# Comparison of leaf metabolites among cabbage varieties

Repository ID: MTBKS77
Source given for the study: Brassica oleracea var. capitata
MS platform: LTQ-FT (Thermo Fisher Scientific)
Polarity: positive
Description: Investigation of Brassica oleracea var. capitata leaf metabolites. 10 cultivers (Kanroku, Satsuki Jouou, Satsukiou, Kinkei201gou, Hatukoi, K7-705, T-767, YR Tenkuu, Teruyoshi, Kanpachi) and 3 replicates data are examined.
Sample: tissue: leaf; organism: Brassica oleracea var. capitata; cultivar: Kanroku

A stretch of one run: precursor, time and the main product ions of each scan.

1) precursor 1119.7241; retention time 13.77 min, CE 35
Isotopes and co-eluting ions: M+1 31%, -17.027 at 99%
BEGIN PEAKS
528.365,"5288"
839.891,"5342"
905.258,"4307"
1091.713,"10000"
END PEAKS

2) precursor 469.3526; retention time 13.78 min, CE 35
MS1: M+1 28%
BEGIN PEAKS
226.050,"436"
298.216,"1027"
306.942,"2253"
318.247,"1388"
321.213,"756"
321.908,"1954"
335.040,"1252"
337.319,"955"
340.370,"1005"
358.869,"2167"
363.142,"483"
370.825,"1247"
376.760,"823"
380.010,"1940"
385.668,"1096"
394.484,"2588"
405.185,"1340"
405.987,"547"
412.457,"981"
423.252,"1560"
424.227,"1033"
427.778,"1732"
428.671,"767"
443.278,"1627"
451.219,"10000"
454.865,"1082"
460.268,"3889"
END PEAKS

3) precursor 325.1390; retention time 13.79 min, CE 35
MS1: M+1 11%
BEGIN PEAKS
146.133,"5752"
268.145,"10000"
269.131,"5571"
307.316,"1777"
308.015,"3889"
END PEAKS

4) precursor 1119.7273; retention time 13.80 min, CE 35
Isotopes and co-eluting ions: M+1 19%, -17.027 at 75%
BEGIN PEAKS
905.099,"2244"
909.388,"2327"
927.481,"4109"
1075.289,"10000"
1077.888,"1725"
END PEAKS

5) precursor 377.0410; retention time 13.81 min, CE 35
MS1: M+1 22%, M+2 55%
BEGIN PEAKS
307.999,"3213"
308.984,"10000"
END PEAKS

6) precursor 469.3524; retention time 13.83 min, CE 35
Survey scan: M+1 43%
BEGIN PEAKS
180.063,"1170"
249.060,"991"
261.214,"9097"
298.157,"2952"
307.261,"10000"
308.019,"1074"
311.740,"3330"
313.810,"4622"
321.055,"1537"
335.333,"3525"
337.169,"2798"
347.227,"2201"
349.137,"1576"
350.955,"1921"
353.067,"2242"
360.940,"2712"
371.168,"3389"
405.017,"2150"
409.485,"1174"
418.717,"1512"
423.017,"970"
427.935,"2588"
440.700,"2440"
442.390,"1370"
450.650,"2260"
451.552,"4558"
452.198,"2012"
459.709,"4153"
END PEAKS

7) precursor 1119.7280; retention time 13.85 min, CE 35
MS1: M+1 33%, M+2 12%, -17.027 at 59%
BEGIN PEAKS
810.953,"10000"
1091.487,"5859"
END PEAKS

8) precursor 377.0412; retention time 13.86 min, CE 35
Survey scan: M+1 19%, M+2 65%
BEGIN PEAKS
308.050,"4238"
308.957,"10000"
END PEAKS

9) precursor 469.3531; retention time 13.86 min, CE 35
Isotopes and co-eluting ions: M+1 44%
BEGIN PEAKS
160.042,"1289"
229.287,"1115"
260.120,"3276"
276.716,"1018"
286.262,"1686"
289.142,"809"
293.140,"2327"
297.253,"852"
298.339,"1729"
306.272,"939"
307.228,"4773"
319.994,"2467"
321.070,"945"
334.825,"2264"
335.980,"911"
340.007,"3767"
377.042,"1256"
389.404,"1495"
402.156,"1671"
405.915,"1963"
413.003,"1648"
423.005,"1931"
438.764,"2952"
451.060,"10000"
452.158,"3147"
455.160,"1175"
461.015,"984"
467.488,"1471"
END PEAKS

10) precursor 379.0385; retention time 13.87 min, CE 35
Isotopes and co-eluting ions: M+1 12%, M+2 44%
BEGIN PEAKS
310.003,"3145"
310.989,"10000"
END PEAKS

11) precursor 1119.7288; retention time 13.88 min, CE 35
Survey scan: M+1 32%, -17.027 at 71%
BEGIN PEAKS
712.020,"2690"
913.952,"7529"
945.292,"10000"
987.620,"4116"
END PEAKS

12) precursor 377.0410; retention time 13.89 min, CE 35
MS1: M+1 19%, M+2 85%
BEGIN PEAKS
307.956,"2979"
308.958,"10000"
END PEAKS

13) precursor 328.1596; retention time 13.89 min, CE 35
BEGIN PEAKS
103.100,"1224"
118.145,"1293"
148.996,"4722"
166.077,"4126"
284.109,"1356"
309.830,"1000"
310.720,"10000"
END PEAKS

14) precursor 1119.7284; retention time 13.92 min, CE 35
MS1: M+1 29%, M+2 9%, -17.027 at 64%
BEGIN PEAKS
647.686,"8657"
750.469,"5972"
850.499,"6973"
987.545,"10000"
1020.882,"1876"
1083.297,"3340"
END PEAKS

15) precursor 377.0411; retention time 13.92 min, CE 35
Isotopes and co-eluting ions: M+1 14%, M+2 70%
BEGIN PEAKS
308.007,"2993"
308.970,"10000"
END PEAKS

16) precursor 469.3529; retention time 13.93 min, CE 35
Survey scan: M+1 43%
BEGIN PEAKS
136.153,"473"
158.866,"1149"
183.960,"609"
255.765,"528"
261.042,"435"
269.322,"1604"
278.916,"405"
297.360,"1495"
307.197,"1982"
320.980,"1210"
323.116,"699"
335.192,"4094"
353.177,"774"
394.943,"1633"
398.434,"734"
406.806,"785"
423.983,"801"
442.072,"512"
450.870,"10000"
457.294,"731"
459.364,"646"
460.398,"1171"
END PEAKS

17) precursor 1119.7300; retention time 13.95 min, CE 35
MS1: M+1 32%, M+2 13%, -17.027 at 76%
BEGIN PEAKS
549.282,"3762"
905.082,"6777"
1087.570,"10000"
1101.119,"5254"
END PEAKS

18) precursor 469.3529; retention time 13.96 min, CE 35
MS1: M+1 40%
BEGIN PEAKS
173.052,"1343"
178.928,"803"
287.037,"728"
288.087,"930"
289.073,"778"
297.086,"3225"
300.008,"520"
307.118,"3240"
308.070,"1646"
310.661,"735"
316.865,"616"
317.763,"570"
334.842,"1506"
336.143,"1098"
372.010,"1913"
378.152,"1248"
385.225,"659"
389.277,"894"
391.288,"2076"
394.480,"1089"
395.890,"869"
405.890,"1508"
409.758,"786"
415.758,"2288"
423.801,"537"
451.062,"10000"
451.679,"519"
456.749,"1412"
END PEAKS

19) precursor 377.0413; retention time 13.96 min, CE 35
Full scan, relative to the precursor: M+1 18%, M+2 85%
BEGIN PEAKS
307.990,"3191"
308.972,"10000"
END PEAKS

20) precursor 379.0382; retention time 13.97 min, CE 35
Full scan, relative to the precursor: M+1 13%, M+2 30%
BEGIN PEAKS
310.002,"3203"
310.947,"10000"
END PEAKS

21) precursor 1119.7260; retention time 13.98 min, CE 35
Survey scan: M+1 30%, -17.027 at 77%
BEGIN PEAKS
905.297,"9707"
938.041,"4006"
987.373,"10000"
1008.889,"4265"
END PEAKS

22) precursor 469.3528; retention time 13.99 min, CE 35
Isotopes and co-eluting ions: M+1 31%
BEGIN PEAKS
243.987,"755"
297.203,"1681"
307.309,"1267"
318.102,"1498"
320.216,"624"
336.888,"1566"
339.902,"705"
382.441,"714"
394.148,"2551"
408.853,"875"
411.890,"2725"
424.055,"698"
425.194,"5117"
428.424,"581"
434.019,"792"
439.057,"1278"
441.181,"2368"
451.032,"10000"
END PEAKS

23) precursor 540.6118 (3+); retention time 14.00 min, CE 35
BEGIN PEAKS
311.218,"3372"
327.276,"5342"
360.992,"7554"
370.471,"2017"
377.633,"4524"
379.000,"4858"
404.762,"2742"
407.497,"5747"
410.908,"1566"
421.294,"1339"
440.487,"1225"
449.094,"3137"
462.157,"2808"
475.993,"1136"
481.907,"10000"
502.999,"2045"
511.996,"2654"
512.699,"3784"
519.366,"1677"
522.034,"5073"
523.241,"3232"
679.774,"2219"
725.577,"2462"
736.235,"6729"
758.349,"2107"
872.238,"2805"
END PEAKS

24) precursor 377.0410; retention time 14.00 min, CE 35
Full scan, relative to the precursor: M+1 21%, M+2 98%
BEGIN PEAKS
308.032,"3677"
308.969,"10000"
END PEAKS

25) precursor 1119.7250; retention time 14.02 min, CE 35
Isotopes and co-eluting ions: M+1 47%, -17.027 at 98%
BEGIN PEAKS
505.139,"5327"
508.543,"4128"
644.419,"10000"
673.770,"2690"
957.599,"3062"
969.629,"3184"
987.273,"7007"
1065.123,"6050"
1099.057,"5532"
1100.891,"6426"
END PEAKS

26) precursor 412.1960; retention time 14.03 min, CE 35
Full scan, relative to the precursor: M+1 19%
BEGIN PEAKS
191.088,"10000"
353.038,"4011"
END PEAKS

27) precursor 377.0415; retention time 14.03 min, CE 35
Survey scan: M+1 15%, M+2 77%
BEGIN PEAKS
308.141,"3430"
309.039,"10000"
END PEAKS

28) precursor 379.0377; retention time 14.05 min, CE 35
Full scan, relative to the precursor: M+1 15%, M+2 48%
BEGIN PEAKS
310.052,"3901"
310.974,"10000"
END PEAKS

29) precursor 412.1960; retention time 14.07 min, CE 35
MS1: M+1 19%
BEGIN PEAKS
191.109,"10000"
353.072,"3752"
END PEAKS

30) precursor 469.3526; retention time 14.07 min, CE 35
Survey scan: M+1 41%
BEGIN PEAKS
230.934,"1877"
286.999,"1453"
287.880,"3970"
313.056,"1450"
315.772,"5439"
334.907,"1067"
355.113,"729"
356.766,"1013"
389.246,"2551"
393.067,"770"
399.767,"865"
409.121,"2546"
414.703,"1064"
423.175,"439"
427.199,"4343"
428.410,"10000"
433.253,"540"
437.504,"636"
438.421,"536"
439.160,"3032"
442.531,"1597"
450.753,"6729"
451.376,"8940"
452.294,"487"
453.870,"1548"
END PEAKS

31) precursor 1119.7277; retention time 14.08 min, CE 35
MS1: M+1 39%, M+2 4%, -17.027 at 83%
BEGIN PEAKS
344.292,"4353"
476.315,"801"
477.515,"2185"
559.113,"3162"
600.623,"3223"
626.418,"3655"
659.144,"7930"
681.412,"2227"
739.624,"4873"
754.694,"4153"
773.570,"3669"
833.406,"1261"
886.485,"10000"
905.515,"4680"
915.962,"4534"
951.303,"4521"
969.508,"4414"
987.142,"8057"
1018.479,"4519"
1101.667,"3796"
END PEAKS

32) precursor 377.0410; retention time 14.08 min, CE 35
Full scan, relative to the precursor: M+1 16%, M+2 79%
BEGIN PEAKS
307.986,"2935"
308.993,"10000"
END PEAKS

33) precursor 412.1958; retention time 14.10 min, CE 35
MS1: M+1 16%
BEGIN PEAKS
191.110,"10000"
353.112,"4028"
END PEAKS

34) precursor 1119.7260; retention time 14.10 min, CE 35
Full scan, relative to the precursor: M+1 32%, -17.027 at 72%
BEGIN PEAKS
625.256,"691"
773.679,"4683"
894.320,"2107"
905.344,"1465"
987.410,"10000"
1035.442,"1483"
1091.969,"2339"
1101.725,"5371"
END PEAKS

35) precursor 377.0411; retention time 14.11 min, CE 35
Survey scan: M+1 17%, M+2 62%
BEGIN PEAKS
307.974,"3152"
309.015,"10000"
END PEAKS

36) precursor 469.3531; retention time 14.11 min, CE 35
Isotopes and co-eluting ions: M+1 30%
BEGIN PEAKS
146.073,"3220"
235.085,"4116"
239.165,"6001"
246.119,"6519"
261.760,"6396"
304.067,"7539"
306.036,"1597"
307.264,"6084"
308.279,"4412"
331.288,"1121"
337.970,"2544"
353.777,"4321"
357.001,"4397"
370.846,"819"
373.327,"1411"
383.682,"1827"
405.164,"5015"
405.980,"2935"
412.966,"1418"
422.673,"1525"
427.825,"4282"
432.795,"10000"
446.757,"1827"
449.952,"4927"
451.063,"7368"
452.237,"8789"
455.395,"7134"
460.398,"4417"
END PEAKS

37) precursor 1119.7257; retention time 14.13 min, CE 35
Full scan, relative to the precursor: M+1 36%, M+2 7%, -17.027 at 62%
BEGIN PEAKS
476.007,"2722"
559.493,"5732"
620.805,"2247"
666.402,"3008"
667.560,"1606"
712.793,"4878"
722.725,"2712"
737.798,"5273"
885.635,"2115"
987.241,"10000"
1018.635,"1658"
1057.468,"1956"
1101.456,"1364"
END PEAKS

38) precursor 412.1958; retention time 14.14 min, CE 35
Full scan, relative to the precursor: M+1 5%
BEGIN PEAKS
191.111,"10000"
343.936,"514"
353.143,"3652"
END PEAKS

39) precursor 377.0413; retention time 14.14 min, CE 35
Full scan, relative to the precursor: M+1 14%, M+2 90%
BEGIN PEAKS
307.958,"3218"
308.963,"10000"
END PEAKS

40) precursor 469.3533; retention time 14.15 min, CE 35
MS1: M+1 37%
BEGIN PEAKS
169.794,"1873"
264.731,"2686"
302.274,"1743"
305.987,"1854"
307.299,"3335"
307.911,"5796"
314.186,"1559"
336.154,"2103"
339.224,"4565"
354.260,"3049"
362.006,"1829"
364.348,"3899"
371.111,"1404"
379.093,"2031"
394.068,"4978"
398.383,"9741"
410.210,"3284"
412.692,"3220"
416.152,"4275"
420.374,"1354"
422.913,"2419"
424.072,"10000"
424.781,"1409"
444.929,"3428"
448.934,"1946"
450.883,"5327"
456.697,"2891"
460.959,"5137"
END PEAKS

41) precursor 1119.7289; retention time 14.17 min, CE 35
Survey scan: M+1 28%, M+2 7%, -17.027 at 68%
BEGIN PEAKS
345.071,"2090"
515.250,"1814"
562.202,"1022"
626.608,"3184"
638.181,"959"
643.245,"3149"
660.304,"4468"
676.781,"3462"
886.505,"857"
887.454,"1917"
904.330,"1497"
914.596,"2052"
915.978,"755"
987.421,"10000"
1020.710,"2092"
1083.573,"1669"
END PEAKS

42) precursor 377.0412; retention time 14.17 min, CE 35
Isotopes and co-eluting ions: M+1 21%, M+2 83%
BEGIN PEAKS
308.044,"3325"
308.989,"10000"
END PEAKS

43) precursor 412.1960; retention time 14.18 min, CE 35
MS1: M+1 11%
BEGIN PEAKS
191.104,"10000"
344.005,"412"
353.035,"3687"
END PEAKS

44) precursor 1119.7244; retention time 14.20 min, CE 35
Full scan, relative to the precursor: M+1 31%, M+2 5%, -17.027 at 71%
BEGIN PEAKS
328.076,"4685"
519.476,"5488"
564.556,"3730"
641.287,"10000"
651.200,"2642"
738.611,"3489"
755.360,"2279"
772.457,"3362"
773.201,"2522"
855.983,"2106"
885.796,"6865"
969.352,"2401"
987.432,"8320"
1018.392,"4153"
1101.174,"5063"
END PEAKS

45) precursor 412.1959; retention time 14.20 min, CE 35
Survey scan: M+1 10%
BEGIN PEAKS
191.092,"10000"
353.038,"3933"
END PEAKS

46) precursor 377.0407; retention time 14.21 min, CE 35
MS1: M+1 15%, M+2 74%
BEGIN PEAKS
308.000,"2896"
308.995,"10000"
END PEAKS

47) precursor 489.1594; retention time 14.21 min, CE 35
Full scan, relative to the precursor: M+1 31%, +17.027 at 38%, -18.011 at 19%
BEGIN PEAKS
471.083,"10000"
480.334,"422"
END PEAKS

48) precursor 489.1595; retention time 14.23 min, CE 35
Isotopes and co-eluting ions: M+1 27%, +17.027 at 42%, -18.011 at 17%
BEGIN PEAKS
430.132,"561"
470.471,"1164"
471.074,"10000"
479.886,"578"
END PEAKS

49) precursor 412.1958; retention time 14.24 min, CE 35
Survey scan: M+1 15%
BEGIN PEAKS
191.095,"10000"
353.033,"3513"
END PEAKS

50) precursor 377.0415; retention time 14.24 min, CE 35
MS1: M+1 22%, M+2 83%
BEGIN PEAKS
308.003,"2986"
308.999,"10000"
END PEAKS

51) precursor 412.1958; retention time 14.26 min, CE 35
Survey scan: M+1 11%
BEGIN PEAKS
191.109,"10000"
353.072,"3481"
END PEAKS
